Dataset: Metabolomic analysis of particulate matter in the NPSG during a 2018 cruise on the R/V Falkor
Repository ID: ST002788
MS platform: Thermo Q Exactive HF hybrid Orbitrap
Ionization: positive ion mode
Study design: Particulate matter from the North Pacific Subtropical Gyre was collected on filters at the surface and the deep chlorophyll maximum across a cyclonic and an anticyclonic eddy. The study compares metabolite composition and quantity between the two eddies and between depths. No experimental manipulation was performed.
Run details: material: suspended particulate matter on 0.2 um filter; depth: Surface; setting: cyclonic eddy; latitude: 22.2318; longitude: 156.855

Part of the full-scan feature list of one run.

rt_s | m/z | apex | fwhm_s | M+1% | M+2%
487 | 223.097 | 5.1e4 | 30 | - | -
487 | 198.113 | 4.0e4 | 7 | - | -
488 | 190.108 | 2.4e5 | 47 | - | -
488 | 184.108 | 1.4e5 | 15 | - | -
488 | 125.107 | 1.1e5 | 140 | - | -
488 | 135.454 | 8.6e4 | 19 | - | -
488 | 135.130 | 6.2e4 | 7 | - | -
488 | 117.066 | 5.6e4 | 9 | - | -
488 | 136.022 | 5.5e4 | 14 | - | -
488 | 119.069 | 4.9e4 | 14 | - | -
489 | 134.643 | 9.2e4 | 17 | - | -
490 | 114.055 | 8.5e4 | 22 | - | -
490 | 61.011 | 7.6e4 | 15 | - | -
490 | 135.163 | 5.7e4 | 10 | - | -
490 | 83.086 | 4.5e4 | 25 | - | -
491 | 194.085 | 1.4e5 | 143 | - | -
491 | 143.107 | 6.1e4 | 77 | - | -
491 | 237.112 | 4.6e4 | 6 | - | -
492 | 158.118 | 2.9e5 | 25 | - | -
492 | 753.023 | 1.1e5 | 41 | - | -
492 | 120.024 | 7.9e4 | 16 | - | -
492 | 62.019 | 7.9e4 | 17 | - | -
492 | 133.101 | 6.7e4 | 52 | - | -
492 | 93.041 | 6.1e4 | 47 | - | -
492 | 141.001 | 4.6e4 | 8 | - | -
492 | 108.081 | 4.1e4 | 10 | - | -
493 | 157.170 | 1.2e5 | 33 | - | -
493 | 73.029 | 8.1e4 | 17 | - | -
493 | 147.047 | 6.0e4 | 16 | - | -
493 | 245.139 | 5.7e4 | 16 | - | -
493 | 227.284 | 5.7e4 | 18 | - | -
493 | 295.191 | 4.9e4 | 9 | - | -
493 | 294.155 | 4.3e4 | 15 | - | -
493 | 757.017 | 2.4e5 | 42 | - | -
493 | 271.129 | 2.1e5 | 15 | 22 | -
493 | 134.932 | 5.9e4 | 12 | - | -
493 | 159.936 | 5.7e4 | 69 | - | -
493 | 84.056 | 5.6e4 | 47 | - | -
493 | 144.004 | 4.8e4 | 10 | - | -
495 | 160.133 | 2.6e5 | 17 | - | -
495 | 130.069 | 2.3e5 | 15 | - | -
495 | 222.116 | 2.3e5 | 26 | - | -
495 | 178.123 | 1.1e5 | 51 | - | -
495 | 223.064 | 9.7e4 | 14 | - | -
495 | 253.180 | 4.7e4 | 17 | - | -
495 | 87.045 | 4.5e4 | 8 | - | -
496 | 755.020 | 1.9e5 | 41 | - | -
496 | 191.074 | 1.5e5 | 17 | - | -
496 | 761.011 | 1.4e5 | 40 | - | -
496 | 157.939 | 8.1e4 | 60 | - | -
496 | 297.170 | 6.1e4 | 13 | - | -
496 | 313.983 | 5.2e4 | 9 | - | -
496 | 189.123 | 4.1e4 | 7 | - | -
497 | 182.060 | 1.3e5 | 10 | - | -
497 | 763.008 | 7.0e4 | 42 | - | -
498 | 759.014 | 2.2e5 | 42 | - | -
498 | 100.040 | 1.1e5 | 15 | - | -
498 | 95.050 | 8.2e4 | 38 | - | -
498 | 269.175 | 6.7e4 | 42 | - | -
498 | 173.081 | 5.5e4 | 35 | - | -
498 | 112.040 | 4.8e4 | 5 | - | -
498 | 188.092 | 3.8e4 | 6 | - | -
499 | 191.107 | 5.1e4 | 20 | - | -
500 | 152.082 | 4.0e4 | 9 | - | -
502 | 251.128 | 6.2e4 | 25 | - | -
502 | 177.058 | 5.4e4 | 11 | - | -
502 | 98.069 | 4.6e4 | 32 | - | -
502 | 167.143 | 4.2e4 | 32 | - | -
503 | 242.223 | 1.1e5 | 18 | - | -
503 | 383.997 | 6.6e4 | 48 | - | -
503 | 198.149 | 5.0e4 | 6 | - | -
503 | 94.546 | 2.0e5 | 11 | - | -
503 | 93.041 | 4.9e4 | 49 | - | -
503 | 315.180 | 3.9e4 | 14 | - | -
503 | 222.149 | 3.6e4 | 12 | - | -
504 | 382.000 | 8.0e4 | 46 | - | -
504 | 161.092 | 5.6e4 | 49 | - | -
505 | 94.547 | 1.4e5 | 11 | - | -
505 | 187.108 | 8.8e4 | 77 | - | -
505 | 185.129 | 4.3e4 | 12 | - | -
507 | 113.096 | 4.3e4 | 20 | - | -
507 | 102.128 | 4.3e4 | 19 | - | -
507 | 140.107 | 4.3e4 | 24 | - | -
507 | 100.113 | 3.9e4 | 4 | - | -
508 | 163.075 | 5.4e4 | 27 | - | -
509 | 232.118 | 4.2e4 | 19 | - | -
511 | 101.079 | 4.2e4 | 14 | - | -
511 | 144.004 | 4.1e4 | 6 | - | -
512 | 88.113 | 2.0e5 | 18 | - | -
512 | 143.154 | 5.9e4 | 22 | - | -
512 | 290.196 | 4.8e4 | 10 | - | -
513 | 272.134 | 5.5e4 | 18 | - | -
513 | 225.149 | 4.5e4 | 11 | - | -
514 | 72.081 | 4.6e4 | 14 | - | -
514 | 122.547 | 3.9e4 | 7 | - | -
515 | 151.042 | 2.1e5 | 19 | - | -
515 | 225.123 | 4.1e4 | 30 | - | -
515 | 327.180 | 3.7e4 | 7 | - | -
515 | 228.160 | 3.9e4 | 8 | - | -
516 | 198.149 | 4.0e4 | 14 | - | -
517 | 139.123 | 4.5e4 | 22 | - | -
517 | 136.022 | 4.1e4 | 12 | - | -
517 | 325.201 | 4.0e4 | 13 | - | -
517 | 287.149 | 4.0e4 | 9 | - | -
518 | 249.185 | 4.4e4 | 21 | - | -
518 | 136.076 | 4.1e4 | 38 | - | -
518 | 241.155 | 3.8e4 | 13 | - | -
519 | 145.061 | 8.0e4 | 17 | - | -
519 | 274.274 | 5.9e4 | 82 | - | -
520 | 343.006 | 2.9e5 | 9 | - | -
520 | 345.003 | 2.5e5 | 5 | - | -
520 | 347.000 | 9.6e4 | 12 | - | -
520 | 724.013 | 9.4e4 | 10 | - | -
520 | 165.058 | 7.1e4 | 27 | - | -
520 | 165.114 | 5.8e4 | 60 | - | -
520 | 141.067 | 4.6e4 | 21 | - | -
520 | 113.071 | 3.9e4 | 8 | - | -
521 | 134.081 | 2.4e5 | 26 | - | -
521 | 178.108 | 4.3e4 | 12 | - | -
522 | 195.077 | 6.6e4 | 23 | - | -
522 | 364.197 | 4.8e4 | 18 | - | -
522 | 183.086 | 4.0e4 | 7 | - | -
522 | 202.108 | 4.0e4 | 8 | - | -
523 | 213.099 | 2.1e5 | 76 | - | -
523 | 306.155 | 4.0e4 | 10 | - | -
524 | 297.170 | 4.3e4 | 11 | - | -
524 | 166.144 | 4.1e4 | 4 | - | -
526 | 159.076 | 2.9e5 | 23 | - | -
526 | 149.063 | 2.9e5 | 21 | - | -
526 | 148.097 | 1.6e5 | 25 | - | -
526 | 122.547 | 4.5e4 | 9 | - | -
527 | 259.129 | 3.1e5 | 11 | - | -
527 | 229.107 | 3.7e4 | 15 | - | -
528 | 87.045 | 1.1e5 | 21 | - | -
528 | 341.196 | 3.9e4 | 15 | - | -
530 | 118.123 | 5.1e4 | 13 | - | -
531 | 223.063 | 1.4e5 | 10 | - | -
531 | 223.096 | 5.0e4 | 27 | - | -
531 | 144.004 | 3.9e4 | 15 | - | -
531 | 273.133 | 3.8e4 | 15 | - | -
531 | 170.089 | 3.6e4 | 5 | - | -
531 | 299.149 | 3.6e4 | 6 | - | -
531 | 129.139 | 3.6e4 | 7 | - | -
532 | 90.056 | 2.6e5 | 23 | - | -
532 | 174.087 | 1.3e5 | 13 | - | -
532 | 548.066 | 4.4e4 | 13 | - | -
533 | 192.069 | 5.8e4 | 14 | - | -
533 | 237.148 | 4.1e4 | 19 | - | -
534 | 94.546 | 2.1e5 | 18 | - | -
534 | 310.550 | 1.2e5 | 36 | - | -
534 | 103.051 | 1.2e5 | 49 | - | -
534 | 166.053 | 7.6e4 | 20 | - | -
534 | 600.020 | 4.8e4 | 10 | - | -
534 | 350.181 | 4.5e4 | 7 | - | -
535 | 130.050 | 1.2e5 | 17 | - | -
537 | 147.100 | 1.7e5 | 18 | - | -
537 | 225.123 | 3.9e4 | 6 | - | -
538 | 189.123 | 7.5e4 | 17 | - | -
539 | 329.134 | 1.5e5 | 18 | - | -
539 | 470.559 | 4.7e4 | 9 | - | -
539 | 249.185 | 3.7e4 | 18 | - | -
540 | 502.051 | 3.9e4 | 5 | - | -
541 | 601.018 | 3.7e4 | 6 | - | -
542 | 75.094 | 4.7e4 | 5 | - | -
543 | 392.051 | 1.3e5 | 29 | - | -
543 | 160.108 | 9.4e4 | 6 | - | -
543 | 108.081 | 5.3e4 | 88 | - | -
544 | 94.546 | 2.4e5 | 11 | - | -
544 | 72.081 | 7.8e4 | 20 | - | -
544 | 220.118 | 4.4e4 | 15 | - | -
544 | 194.070 | 3.7e4 | 41 | - | -
544 | 156.033 | 3.6e4 | 17 | - | -
545 | 345.003 | 3.1e5 | 4 | - | -
545 | 722.016 | 3.0e5 | 4 | - | -
545 | 714.029 | 3.0e5 | 6 | - | -
545 | 113.108 | 2.4e5 | 4 | - | -
545 | 97.077 | 2.1e5 | 4 | - | -
545 | 341.009 | 1.8e5 | 4 | - | -
545 | 236.149 | 1.5e5 | 6 | - | -
545 | 115.123 | 1.5e5 | 8 | - | -
545 | 347.000 | 1.3e5 | 6 | - | -
545 | 180.102 | 1.3e5 | 5 | - | -
545 | 183.996 | 1.3e5 | 5 | - | -
545 | 724.013 | 1.3e5 | 4 | - | -
545 | 181.999 | 1.2e5 | 6 | - | -
545 | 140.082 | 6.6e4 | 18 | - | -
545 | 139.123 | 6.3e4 | 25 | - | -
545 | 390.054 | 5.3e4 | 33 | - | -
545 | 146.980 | 4.9e4 | 6 | - | -
545 | 173.092 | 4.5e4 | 9 | - | -
545 | 200.002 | 4.5e4 | 35 | - | -
545 | 224.128 | 4.2e4 | 23 | - | -
545 | 283.154 | 4.0e4 | 5 | - | -
545 | 225.123 | 3.9e4 | 6 | - | -
546 | 175.108 | 1.1e5 | 13 | - | -
547 | 191.074 | 1.6e5 | 13 | - | -
547 | 247.129 | 5.3e4 | 18 | - | -
547 | 95.049 | 4.4e4 | 16 | - | -
548 | 557.053 | 1.4e5 | 36 | - | -
548 | 183.161 | 6.6e4 | 19 | - | -
